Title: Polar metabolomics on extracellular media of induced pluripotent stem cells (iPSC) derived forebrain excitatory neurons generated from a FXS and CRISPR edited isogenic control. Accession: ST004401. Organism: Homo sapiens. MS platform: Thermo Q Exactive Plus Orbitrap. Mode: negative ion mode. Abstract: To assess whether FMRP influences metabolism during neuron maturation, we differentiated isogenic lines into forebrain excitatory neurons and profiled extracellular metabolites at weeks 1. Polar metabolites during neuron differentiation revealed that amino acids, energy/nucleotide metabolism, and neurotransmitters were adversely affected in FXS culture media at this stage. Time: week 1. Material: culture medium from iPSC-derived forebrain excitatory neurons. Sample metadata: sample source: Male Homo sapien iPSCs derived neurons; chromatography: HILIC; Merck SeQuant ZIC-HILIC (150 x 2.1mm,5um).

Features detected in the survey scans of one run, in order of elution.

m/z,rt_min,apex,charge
243.063,8.61,3.7e4,-
170.081,8.61,3.2e4,-
160.070,8.61,3.1e4,-
176.093,8.61,3.1e4,-
579.241,8.61,1.1e5,1
244.120,8.61,2.9e4,-
117.020,8.63,1.3e5,-
134.071,8.63,1.3e5,-
135.067,8.63,1.0e5,-
140.045,8.63,7.3e4,-
201.089,8.63,5.2e4,-
164.065,8.63,4.2e4,-
181.051,8.63,3.8e4,-
239.068,8.63,3.6e4,-
95.060,8.63,3.1e4,-
197.057,8.63,2.8e4,-
385.073,8.64,3.1e4,-
403.084,8.64,3.0e4,-
94.003,8.66,1.4e5,-
135.030,8.66,1.1e5,-
162.030,8.66,6.9e4,-
117.045,8.66,4.9e4,-
115.050,8.66,4.7e4,-
511.215,8.66,4.6e4,-
141.066,8.66,4.1e4,-
189.041,8.66,3.9e4,-
103.039,8.66,3.8e4,-
226.084,8.66,3.0e4,-
345.142,8.68,5.5e4,1
265.084,8.68,4.0e4,-
78.966,8.68,3.4e4,-
132.867,8.68,2.9e4,-
468.134,8.68,5.8e4,-
284.099,8.73,6.6e4,-
258.071,8.73,5.4e4,-
178.017,8.73,3.4e4,-
303.069,8.75,4.2e4,-
272.087,8.76,8.7e4,-
154.055,8.78,7.9e4,-
135.944,8.78,4.2e4,-
126.017,8.78,3.3e4,-
130.082,8.78,3.2e4,-
235.067,8.78,3.1e4,-
253.042,8.78,8.4e4,-
331.114,8.80,1.8e5,1
231.048,8.80,1.3e5,-
108.041,8.80,9.2e4,-
358.085,8.80,4.2e4,-
358.072,8.80,3.7e4,-
374.050,8.80,3.5e4,-
153.066,8.80,3.2e4,-
380.067,8.80,3.1e4,-
112.050,8.80,3.0e4,-
442.050,8.80,2.9e4,1
233.036,8.80,2.9e4,-
72.008,8.82,2.4e5,-
108.055,8.82,1.9e5,-
190.073,8.82,1.8e5,-
117.020,8.82,1.6e5,-
135.055,8.82,1.2e5,-
217.063,8.82,1.1e5,-
135.030,8.82,1.1e5,-
160.062,8.82,1.1e5,-
315.025,8.82,1.1e5,-
205.073,8.82,1.1e5,-
211.073,8.82,1.0e5,-
165.077,8.82,8.1e4,-
199.073,8.82,7.9e4,-
223.073,8.82,7.5e4,-
106.068,8.82,7.5e4,-
170.046,8.82,6.8e4,-
76.003,8.82,6.8e4,-
140.046,8.82,6.6e4,-
137.046,8.82,6.6e4,-
135.019,8.82,6.5e4,-
172.070,8.82,6.3e4,-
94.040,8.82,5.8e4,-
149.035,8.82,5.7e4,-
115.014,8.82,5.7e4,-
180.077,8.82,5.4e4,-
117.045,8.82,5.4e4,-
218.068,8.82,5.4e4,-
146.965,8.82,4.9e4,-
79.029,8.82,4.8e4,-
105.031,8.82,4.7e4,-
126.018,8.82,4.6e4,-
84.019,8.82,4.3e4,-
214.109,8.82,3.9e4,-
240.100,8.82,3.7e4,-
131.060,8.82,3.7e4,-
276.101,8.82,3.6e4,-
221.067,8.82,3.5e4,-
196.072,8.82,3.3e4,-
259.095,8.82,3.1e4,-
181.072,8.82,3.0e4,-
278.001,8.85,1.9e5,-
200.057,8.85,1.0e5,-
148.062,8.85,9.4e4,-
199.062,8.85,8.9e4,-
158.071,8.85,8.6e4,-
